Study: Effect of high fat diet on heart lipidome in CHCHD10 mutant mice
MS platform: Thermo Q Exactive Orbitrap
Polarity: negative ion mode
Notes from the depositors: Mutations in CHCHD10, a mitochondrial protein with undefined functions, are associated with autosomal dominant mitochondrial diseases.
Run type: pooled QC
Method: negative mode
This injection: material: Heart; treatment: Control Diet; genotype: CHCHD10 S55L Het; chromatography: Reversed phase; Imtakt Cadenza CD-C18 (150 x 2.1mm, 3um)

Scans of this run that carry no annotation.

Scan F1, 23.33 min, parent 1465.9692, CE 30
Abundant (>50%): 152.9960 279.2333
Less abundant (10-50%): 78.9589 98.9696 216.0874 271.0238 695.7537 926.8109 1440.0187

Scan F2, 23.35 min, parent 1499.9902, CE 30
Abundant (>50%): 279.2324
Less abundant (10-50%): 78.9589 144.9075 152.9953 238.0979 260.2333 344.7972 516.7997 930.3566 974.8331

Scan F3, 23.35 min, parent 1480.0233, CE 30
Abundant (>50%): 78.9589 152.9957 279.2328 281.2485
Less abundant (10-50%): 280.2358 307.2641 309.2795
Low abundance (<10%): 96.9694 283.2634 415.2244

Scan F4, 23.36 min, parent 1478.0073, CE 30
Abundant (>50%): 152.9957 279.2329
Less abundant (10-50%): 78.9589 280.2368 281.2487 305.2487
Low abundance (<10%): 96.9697 283.2641 307.2629 415.2267

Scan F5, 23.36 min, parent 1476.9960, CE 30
Abundant (>50%): 152.9958 279.2325
Less abundant (10-50%): 78.9590 280.2364 281.2481
Low abundance (<10%): 282.2494 305.2488 415.2260 842.5496 1449.7612

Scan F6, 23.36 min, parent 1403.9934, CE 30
Abundant (>50%): 255.2328
Less abundant (10-50%): 78.9589 152.9956 281.2481 391.2251
Low abundance (<10%): 256.2362 409.2339 673.4823

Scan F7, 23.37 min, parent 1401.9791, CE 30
Abundant (>50%): 152.9960 255.2327
Less abundant (10-50%): 78.9590 279.2332 281.2492 409.2374
Low abundance (<10%): 253.2173 391.2253 671.4647 1153.8666

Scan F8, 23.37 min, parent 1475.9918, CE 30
Abundant (>50%): 152.9959 279.2327
Less abundant (10-50%): 78.9589 280.2364 281.2484 305.2492
Low abundance (<10%): 96.9696 415.2203 535.4003 642.1580

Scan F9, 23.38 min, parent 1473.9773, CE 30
Abundant (>50%): 279.2330
Less abundant (10-50%): 78.9589 152.9957
Low abundance (<10%): 121.8848 281.2483 305.2484 415.2231 477.2551 951.5052 1462.5659

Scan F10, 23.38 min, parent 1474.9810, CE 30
Abundant (>50%): 152.9955 279.2327
Less abundant (10-50%): 78.9590 280.2362 281.2485
Low abundance (<10%): 94.9696 115.8573 268.9934 415.2260 1292.7850

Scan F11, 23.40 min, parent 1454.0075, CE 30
Abundant (>50%): 152.9957 279.2328 281.2485
Less abundant (10-50%): 78.9590 280.2362 283.2643
Low abundance (<10%): 96.9692 282.2523 415.2259 417.2411

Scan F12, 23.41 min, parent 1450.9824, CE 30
Abundant (>50%): 152.9957 279.2328
Less abundant (10-50%): 78.9589 280.2360 281.2487 415.2245
Low abundance (<10%): 96.9693 416.2273 433.2351 695.4622

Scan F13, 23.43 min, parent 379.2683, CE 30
Abundant (>50%): 311.1688 333.2629
Less abundant (10-50%): 77.9473 99.8899 355.0736

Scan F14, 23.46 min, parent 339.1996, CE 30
Abundant (>50%): 339.1995
Low abundance (<10%): 91.8077 106.4191 183.0116 250.7269

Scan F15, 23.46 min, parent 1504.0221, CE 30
Abundant (>50%): 78.9589 149.0950 152.9968 206.9780 237.0616 279.2337 605.4226
Less abundant (10-50%): 91.8075 132.7485 590.6796

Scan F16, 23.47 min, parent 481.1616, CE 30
Abundant (>50%): 347.1760 409.3113
Less abundant (10-50%): 75.0503 152.9005 152.9367 461.2962

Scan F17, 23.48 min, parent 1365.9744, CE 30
Abundant (>50%): 145.1530 269.1776 327.3014 400.0796 489.7382 606.3037 843.3976

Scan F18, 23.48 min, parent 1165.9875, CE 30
Abundant (>50%): 74.9769 77.9630 79.0641 148.9728 168.8821 663.6412 696.8450

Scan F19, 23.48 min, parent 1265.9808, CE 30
Abundant (>50%): 56.0671 92.9948 106.8863 212.8862 393.1971 601.4598 855.3450 960.9524 1169.8301

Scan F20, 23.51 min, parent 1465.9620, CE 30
Abundant (>50%): 62.9276 124.1618 166.8275 273.2344 476.4242 646.2553 671.0385 1239.8801

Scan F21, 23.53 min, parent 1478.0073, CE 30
Abundant (>50%): 152.9957 279.2334
Less abundant (10-50%): 78.9589 280.2364 281.2481 305.2494
Low abundance (<10%): 307.2657 415.2262 1013.7977 1349.8065

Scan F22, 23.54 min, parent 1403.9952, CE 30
Abundant (>50%): 255.2329
Less abundant (10-50%): 78.9590 152.9957 281.2484 391.2242
Low abundance (<10%): 673.4764

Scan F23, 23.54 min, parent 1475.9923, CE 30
Abundant (>50%): 279.2331
Less abundant (10-50%): 78.9588 152.9958 280.2366 281.2476 305.2487
Low abundance (<10%): 262.8549 307.2644 1103.0266 1328.6672

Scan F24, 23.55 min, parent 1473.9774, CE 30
Abundant (>50%): 279.2328
Less abundant (10-50%): 78.9590 152.9957 281.2489
Low abundance (<10%): 280.2360 305.2485 320.8895 382.4633 399.4762 415.2250

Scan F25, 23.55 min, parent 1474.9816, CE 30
Abundant (>50%): 279.2335
Less abundant (10-50%): 78.9589 152.9964 280.2361 305.2477
Low abundance (<10%): 97.0970 111.8523 281.2475 940.8760 1322.8293

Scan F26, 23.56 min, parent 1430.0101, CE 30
Abundant (>50%): 152.9957 255.2327 281.2487
Less abundant (10-50%): 78.9589 279.2316 282.2519 283.2639
Low abundance (<10%): 96.9694 391.2248 699.4902

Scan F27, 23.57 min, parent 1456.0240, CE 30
Abundant (>50%): 152.9957 279.2327 281.2486 283.2639
Less abundant (10-50%): 78.9590 282.2515
Low abundance (<10%): 255.2322 280.2363 417.2409 419.2563

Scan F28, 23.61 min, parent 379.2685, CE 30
Abundant (>50%): 311.1690
Less abundant (10-50%): 63.8916 228.9408 306.0155 333.2657

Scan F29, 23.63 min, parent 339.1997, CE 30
Abundant (>50%): 339.1996
Low abundance (<10%): 92.0546 183.0118

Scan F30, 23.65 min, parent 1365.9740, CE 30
Abundant (>50%): 77.0421 80.0130 84.8641 86.0477 118.1041 128.8923 386.1648 1137.9056 1294.2280

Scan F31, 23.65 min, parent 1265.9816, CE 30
Abundant (>50%): 114.0132 275.9726 442.9431 927.6685 987.0797

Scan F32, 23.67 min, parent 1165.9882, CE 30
Abundant (>50%): 77.0456 77.8739 198.0360 356.7933 692.7341

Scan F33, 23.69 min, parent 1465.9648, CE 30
Abundant (>50%): 73.0762 279.2333 280.9956 484.0273 1150.3464
Less abundant (10-50%): 54.0092

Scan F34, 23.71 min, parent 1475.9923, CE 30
Abundant (>50%): 152.9955 279.2325
Less abundant (10-50%): 78.9589 305.2503
Low abundance (<10%): 281.2491 415.2267 1310.8884 1340.1895 1382.6143 1428.9581

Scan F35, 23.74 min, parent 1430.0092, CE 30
Abundant (>50%): 78.9589 152.9955 255.2321 281.2485
Less abundant (10-50%): 279.2338 282.2536 283.2645 574.8067 597.4048 1186.6533

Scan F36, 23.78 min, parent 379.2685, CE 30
Abundant (>50%): 311.1686
Less abundant (10-50%): 61.2283 96.6190 98.4034 124.8085 147.5401 150.3117 333.2626
Low abundance (<10%): 51.1464 131.0893

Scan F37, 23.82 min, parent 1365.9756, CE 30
Abundant (>50%): 51.0655 188.1096 598.1985 922.1162 982.1009 1112.8458

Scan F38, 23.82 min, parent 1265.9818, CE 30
Abundant (>50%): 60.9321 87.0891 114.9552 200.2054 297.1232 315.9580 352.7325 801.0279 972.6481 1196.7394

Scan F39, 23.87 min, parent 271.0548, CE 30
Abundant (>50%): 61.9880
Less abundant (10-50%): 186.0769 271.0544
Low abundance (<10%): 99.0085 124.0769 142.0870

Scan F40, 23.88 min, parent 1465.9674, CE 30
Abundant (>50%): 54.0002 77.0328 77.0397 91.0075 214.8600 737.1896 1036.6256 1318.9259

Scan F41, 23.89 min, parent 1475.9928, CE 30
Abundant (>50%): 279.2319
Less abundant (10-50%): 78.9587 152.9957 281.2495 305.2478 472.4765 726.5509 1216.0084 1320.4547
Low abundance (<10%): 583.1191

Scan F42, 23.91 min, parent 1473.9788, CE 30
Abundant (>50%): 152.9956 279.2316
Less abundant (10-50%): 78.9588 240.2310 478.2504 1312.8260

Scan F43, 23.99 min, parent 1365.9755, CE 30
Abundant (>50%): 140.8289 319.8929 423.2070 499.5916 545.9753 661.3102 677.0298 770.4166 803.4299 1251.5011

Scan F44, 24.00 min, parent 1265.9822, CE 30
Abundant (>50%): 59.9659 91.1236 172.8097 180.0548 376.2983 432.9138 619.5823 1059.6554 1152.7705

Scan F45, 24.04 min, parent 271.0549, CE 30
Abundant (>50%): 61.9880
Less abundant (10-50%): 186.0770 271.0552
Low abundance (<10%): 99.0085 124.0766 142.0877

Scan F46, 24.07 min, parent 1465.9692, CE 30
Abundant (>50%): 62.0689 62.0813 76.1007 77.0425 94.0401 231.8302 235.8362 446.7147 646.8461

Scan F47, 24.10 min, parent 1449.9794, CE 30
Abundant (>50%): 279.2329
Less abundant (10-50%): 78.9587 152.9957 281.2490
Low abundance (<10%): 280.2363 415.2266 499.5599 505.8959 609.9232

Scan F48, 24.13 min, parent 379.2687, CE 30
Abundant (>50%): 311.1674
Less abundant (10-50%): 197.0978 333.2614
Low abundance (<10%): 172.1568

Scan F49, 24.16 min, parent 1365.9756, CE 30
Abundant (>50%): 58.8628 72.2004 80.0682 91.8072 113.2724 266.8436

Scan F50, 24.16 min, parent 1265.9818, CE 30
Abundant (>50%): 142.1833 462.3708 472.9005 548.1667 596.5926 603.9330 647.5376 767.0358 973.3051

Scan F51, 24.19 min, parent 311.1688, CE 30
Abundant (>50%): 311.1687
Low abundance (<10%): 183.0116

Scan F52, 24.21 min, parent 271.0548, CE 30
Abundant (>50%): 61.9880
Less abundant (10-50%): 186.0769 271.0553
Low abundance (<10%): 142.0874

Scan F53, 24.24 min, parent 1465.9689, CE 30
Abundant (>50%): 79.0819 123.9574 301.9381 304.1164 430.7693

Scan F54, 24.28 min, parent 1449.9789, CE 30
Abundant (>50%): 279.2330
Less abundant (10-50%): 78.9589 152.9953 281.2489
Low abundance (<10%): 241.7716 280.2376 384.8851 415.2268 697.4685 1066.3265

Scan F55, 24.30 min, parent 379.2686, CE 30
Abundant (>50%): 311.1688
Less abundant (10-50%): 84.8876 84.9325 233.7822 333.2630

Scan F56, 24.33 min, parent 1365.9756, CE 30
Abundant (>50%): 77.0232 82.9328 289.9467 346.3918 365.2263 633.0021 1115.4491

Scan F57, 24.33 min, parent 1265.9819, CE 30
Abundant (>50%): 91.0555 164.9120 271.2326 306.1172 340.0601 542.1624

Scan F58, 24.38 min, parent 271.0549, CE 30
Abundant (>50%): 61.9880
Less abundant (10-50%): 186.0769 271.0555
Low abundance (<10%): 142.0873

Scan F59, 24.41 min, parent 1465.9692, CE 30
Abundant (>50%): 526.4403 537.2381 910.5399 981.0978 1189.6600

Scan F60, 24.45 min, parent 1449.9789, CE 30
Abundant (>50%): 279.2328
Less abundant (10-50%): 78.9589 152.9960 280.2361 281.2473
Low abundance (<10%): 109.0344 293.7282 695.4678 916.7010

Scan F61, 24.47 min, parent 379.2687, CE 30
Abundant (>50%): 311.1690 333.2634
Less abundant (10-50%): 84.8559 87.2122 110.4243 124.3125 164.4061 204.4591
Low abundance (<10%): 56.1177 200.7920

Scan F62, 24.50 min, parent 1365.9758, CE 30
Abundant (>50%): 69.0918 77.0165 96.9062 244.8670 611.1140

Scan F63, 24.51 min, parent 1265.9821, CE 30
Abundant (>50%): 68.9435 100.0063 146.9176 748.6755 941.8075 1177.4095 1213.1187

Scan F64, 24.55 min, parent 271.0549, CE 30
Abundant (>50%): 61.9880
Less abundant (10-50%): 186.0769 271.0550
Low abundance (<10%): 124.0766 142.0873

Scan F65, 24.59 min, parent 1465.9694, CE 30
Abundant (>50%): 62.9967 76.0371 77.0100 89.0933 100.9187 270.7343 479.1332 729.8412 1008.7727 1344.2981

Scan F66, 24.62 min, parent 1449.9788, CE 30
Abundant (>50%): 279.2332
Less abundant (10-50%): 78.9588 152.9957 280.2354 281.2523 415.2279 555.8611 697.4791
Low abundance (<10%): 272.3414 382.4580

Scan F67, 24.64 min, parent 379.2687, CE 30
Abundant (>50%): 311.1698 333.2621
Less abundant (10-50%): 279.0222 305.3014
Low abundance (<10%): 50.0293

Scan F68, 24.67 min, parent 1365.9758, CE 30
Abundant (>50%): 54.9016 286.8976 410.2368 498.7828 713.2296 741.4489 779.2252 849.9793 916.6374 1059.4703

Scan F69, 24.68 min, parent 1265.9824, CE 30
Abundant (>50%): 99.0767 107.0687 166.9257 223.0535 229.2280 404.2345 747.6854 781.7901 790.2537 1168.0063

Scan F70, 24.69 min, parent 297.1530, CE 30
Abundant (>50%): 297.1529
Low abundance (<10%): 61.9880 183.0121 224.8057

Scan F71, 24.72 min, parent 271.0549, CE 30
Abundant (>50%): 61.9880
Less abundant (10-50%): 186.0772
Low abundance (<10%): 124.0769 142.0872 271.0540

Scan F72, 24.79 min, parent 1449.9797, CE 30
Abundant (>50%): 152.9957 279.2331
Less abundant (10-50%): 78.9590 280.2379 281.2475 415.2269 697.4813 757.0849 1218.8707 1266.2412

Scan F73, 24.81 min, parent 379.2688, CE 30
Abundant (>50%): 311.1707
Less abundant (10-50%): 333.2640
Low abundance (<10%): 66.9031 69.8978

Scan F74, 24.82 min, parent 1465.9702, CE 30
Abundant (>50%): 77.0072 143.1049 178.8060 411.8856 1382.3722

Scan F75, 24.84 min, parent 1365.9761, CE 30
Abundant (>50%): 54.2166 58.3878 70.2897 126.4053 144.3537 441.2411 591.8815

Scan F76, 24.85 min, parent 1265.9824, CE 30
Abundant (>50%): 62.0715 115.9436 475.1616 507.4189 526.7927 591.5765

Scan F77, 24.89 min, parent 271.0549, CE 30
Abundant (>50%): 61.9880
Less abundant (10-50%): 186.0771
Low abundance (<10%): 271.0559

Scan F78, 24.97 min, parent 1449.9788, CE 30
Abundant (>50%): 152.9958 279.2327
Less abundant (10-50%): 78.9590 280.2363 1090.4769
Low abundance (<10%): 113.1013 153.9597 209.9900 211.9853 386.9649

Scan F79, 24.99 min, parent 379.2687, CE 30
Abundant (>50%): 311.1685 333.2630
Less abundant (10-50%): 172.1967
Low abundance (<10%): 90.8791 152.9734 266.1337 375.2490

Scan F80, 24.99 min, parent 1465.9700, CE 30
Abundant (>50%): 56.8924 220.8164 291.9178 302.9068 351.3737 405.9190 485.4803 611.4278 612.5661 653.2324

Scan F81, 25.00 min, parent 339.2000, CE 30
Abundant (>50%): 339.1997
Low abundance (<10%): 61.9879 129.9757 183.0121 278.9885 289.0754

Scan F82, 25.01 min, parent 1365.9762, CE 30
Abundant (>50%): 74.9266 91.8682 169.1506 412.1255 522.5009 934.0001 1328.8497

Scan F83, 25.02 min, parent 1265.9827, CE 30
Abundant (>50%): 63.9351 429.6676 891.8896 916.4100 1091.3767

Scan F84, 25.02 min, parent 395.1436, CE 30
Abundant (>50%): 186.0772
Low abundance (<10%): 124.0762 142.0871 258.1653 281.0005

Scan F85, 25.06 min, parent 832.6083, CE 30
Abundant (>50%): 281.2475 307.3391 307.9691 425.4622
Less abundant (10-50%): 101.0543 124.0628 128.9275 202.8229 214.7619 215.9013

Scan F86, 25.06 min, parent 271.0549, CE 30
Abundant (>50%): 61.9880
Less abundant (10-50%): 186.0770
Low abundance (<10%): 124.0766 142.0875 271.0552

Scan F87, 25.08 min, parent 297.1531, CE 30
Abundant (>50%): 297.1530
Low abundance (<10%): 85.9874 183.0120 261.8910 291.1573

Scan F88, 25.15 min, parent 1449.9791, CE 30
Abundant (>50%): 279.2328
Less abundant (10-50%): 78.9590 152.9957 1442.5446
Low abundance (<10%): 107.1016 156.9149 281.2488 362.2255 861.2597 1423.4236

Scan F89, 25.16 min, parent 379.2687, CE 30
Abundant (>50%): 311.1688
Less abundant (10-50%): 333.2635
Low abundance (<10%): 73.0530 74.9605 76.0462 76.9954 81.0407 151.8130 293.2894 297.0828

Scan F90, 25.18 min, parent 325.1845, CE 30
Abundant (>50%): 325.1841
Low abundance (<10%): 82.0093 183.0124

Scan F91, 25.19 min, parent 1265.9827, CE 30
Abundant (>50%): 52.0180 58.9181 918.1177 954.1649

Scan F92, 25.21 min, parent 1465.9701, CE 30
Abundant (>50%): 228.2459 256.8676 460.5384 533.6250 541.5791 567.0659 664.6644 707.7321 719.8728 904.7563

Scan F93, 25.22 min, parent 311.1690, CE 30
Abundant (>50%): 311.1687
Low abundance (<10%): 128.8911 183.0114

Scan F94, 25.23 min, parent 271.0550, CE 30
Abundant (>50%): 61.9880 186.0769
Low abundance (<10%): 124.0766 142.0876 271.0552

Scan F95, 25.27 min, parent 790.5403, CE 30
Abundant (>50%): 91.8055 91.8106 283.2650
Less abundant (10-50%): 89.5351 238.8150 349.6256 357.9792

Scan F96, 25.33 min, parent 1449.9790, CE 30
Abundant (>50%): 279.2331
Less abundant (10-50%): 78.9591 152.9960 280.2364 307.9767 389.7329 646.4512 677.8644 924.1024
Low abundance (<10%): 100.0993

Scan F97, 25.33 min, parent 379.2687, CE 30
Abundant (>50%): 311.1695
Less abundant (10-50%): 333.2624
Low abundance (<10%): 61.9878 320.2303 322.8316

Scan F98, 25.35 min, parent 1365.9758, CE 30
Abundant (>50%): 51.9030 69.0471 128.1290 365.0920 373.1445 874.9354 1212.8805

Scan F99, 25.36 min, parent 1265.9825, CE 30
Abundant (>50%): 60.0400 112.0767 185.0295 508.1374 509.5417 814.3890

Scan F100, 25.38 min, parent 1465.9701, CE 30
Abundant (>50%): 191.0160 338.3718 431.0731 433.9747 444.3069 849.4863

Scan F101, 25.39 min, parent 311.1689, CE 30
Abundant (>50%): 311.1686
Low abundance (<10%): 183.0118

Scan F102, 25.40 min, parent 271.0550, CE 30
Abundant (>50%): 61.9880
Less abundant (10-50%): 186.0770 271.0553
Low abundance (<10%): 124.0766 142.0874

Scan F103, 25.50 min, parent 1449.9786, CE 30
Abundant (>50%): 279.2320
Less abundant (10-50%): 78.9589 152.9957 274.9522 1022.3401
Low abundance (<10%): 53.9092 178.2047 280.2382

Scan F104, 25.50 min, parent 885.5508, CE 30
Abundant (>50%): 91.8046 91.8105 109.4614 112.7974 297.0831 788.3126
Less abundant (10-50%): 53.2045 59.5533 62.6865 71.2175

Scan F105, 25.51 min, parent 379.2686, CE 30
Abundant (>50%): 311.1689
Less abundant (10-50%): 333.2625
Low abundance (<10%): 226.7684 277.0014 288.8772

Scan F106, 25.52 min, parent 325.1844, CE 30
Abundant (>50%): 325.1841
Low abundance (<10%): 183.0119

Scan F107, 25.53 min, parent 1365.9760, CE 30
Abundant (>50%): 98.1238 120.1087 295.8274 657.1252

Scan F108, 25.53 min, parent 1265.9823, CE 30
Abundant (>50%): 59.9441 76.9785 122.8844 176.1667 246.8897 489.4201 546.4053

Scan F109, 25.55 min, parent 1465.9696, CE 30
Abundant (>50%): 76.9448 131.0416 177.9583 451.2856 1068.4447

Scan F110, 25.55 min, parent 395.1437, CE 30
Abundant (>50%): 186.0770
Low abundance (<10%): 124.0768 142.0872 280.9980 395.1396

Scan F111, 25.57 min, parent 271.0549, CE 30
Abundant (>50%): 61.9880 186.0770
Low abundance (<10%): 142.0872 168.0667 271.0555

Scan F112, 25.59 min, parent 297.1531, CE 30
Abundant (>50%): 297.1529
Low abundance (<10%): 74.8766 145.1420 183.0121 216.7661 220.7729 261.8920

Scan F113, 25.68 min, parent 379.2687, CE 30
Abundant (>50%): 311.1686
Less abundant (10-50%): 333.2637
Low abundance (<10%): 179.0552 216.0147 279.7742 288.2868

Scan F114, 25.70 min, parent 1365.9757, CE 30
Abundant (>50%): 108.0229 148.0397 179.0191 257.7498 272.7259 377.3025 383.0894 438.2583 898.1672 1115.5225

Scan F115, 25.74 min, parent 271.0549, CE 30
Abundant (>50%): 61.9880
Less abundant (10-50%): 186.0770 271.0537
Low abundance (<10%): 124.0767

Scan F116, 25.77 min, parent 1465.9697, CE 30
Abundant (>50%): 76.9863 227.0323 239.9041 261.8434 293.8699 376.2106

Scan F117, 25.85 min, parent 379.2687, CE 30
Abundant (>50%): 311.1686
Less abundant (10-50%): 333.2619
Low abundance (<10%): 58.9886 61.9882 68.0069 99.0293 102.9565 122.0093

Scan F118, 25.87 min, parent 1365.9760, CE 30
Abundant (>50%): 55.9157 113.9163 153.1134 217.0810 368.7823 388.0859 388.9427 927.0789 1122.2400 1341.2603
